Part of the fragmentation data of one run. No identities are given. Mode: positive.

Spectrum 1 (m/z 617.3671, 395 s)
157.0992	19
165.0910	18
167.1461	27
181.1178	16
181.1290	18
203.1423	24
207.1363	43
221.1543	48
299.2041	24
525.3589	100

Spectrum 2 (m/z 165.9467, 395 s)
155.9740	100

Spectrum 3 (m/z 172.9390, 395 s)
157.0982	9
157.9996	100
158.0624	9
158.9774	9
159.0020	25
159.1043	8
169.9144	18

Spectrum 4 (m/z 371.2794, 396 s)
255.2313	96
256.2360	8
268.2639	100
269.2669	14
371.2776	3

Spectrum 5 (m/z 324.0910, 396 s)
159.1166	22
173.1343	16
205.1975	12
215.1824	59
216.1833	7
233.1909	100
234.1875	12
243.8792	7
244.0820	8
285.1006	35

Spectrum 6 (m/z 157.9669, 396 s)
156.9894	1
157.0832	3
157.0938	3
157.1032	2
157.1103	3
158.0042	23
158.0728	2
158.0960	100
158.1481	10
158.1570	25

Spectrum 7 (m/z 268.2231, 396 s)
188.9752	100
198.9738	36
211.0521	37
228.0061	51
228.2737	33
229.0238	60
229.1006	58
229.8611	40
231.0132	32
249.1839	33

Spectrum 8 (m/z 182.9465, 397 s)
151.0741	100
157.0976	40
165.0490	42
168.0841	82

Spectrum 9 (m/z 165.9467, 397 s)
155.9741	100

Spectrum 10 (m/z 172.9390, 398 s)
157.0940	18
157.1042	50
157.9986	83
158.0058	100
158.0935	17
159.0062	20
159.0750	21
171.0692	21

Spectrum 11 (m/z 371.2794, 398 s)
255.2324	58
256.2339	5
268.2636	100
269.2666	11
371.2823	2

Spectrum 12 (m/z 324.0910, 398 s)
215.1775	30
233.1868	67
241.8921	18
243.8839	50
245.8789	17
267.8994	18
283.0630	13
285.1019	100
285.1189	20
285.1647	29

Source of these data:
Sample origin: Zostera marina
Run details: material: leaf; extract: whole leaf, methanol ASE; method: UPLC-QTOF DDA MS/MS, 1 uL injection
Data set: Zostera 171106 CDWpeak 150-1200mz
Tags: seagrass
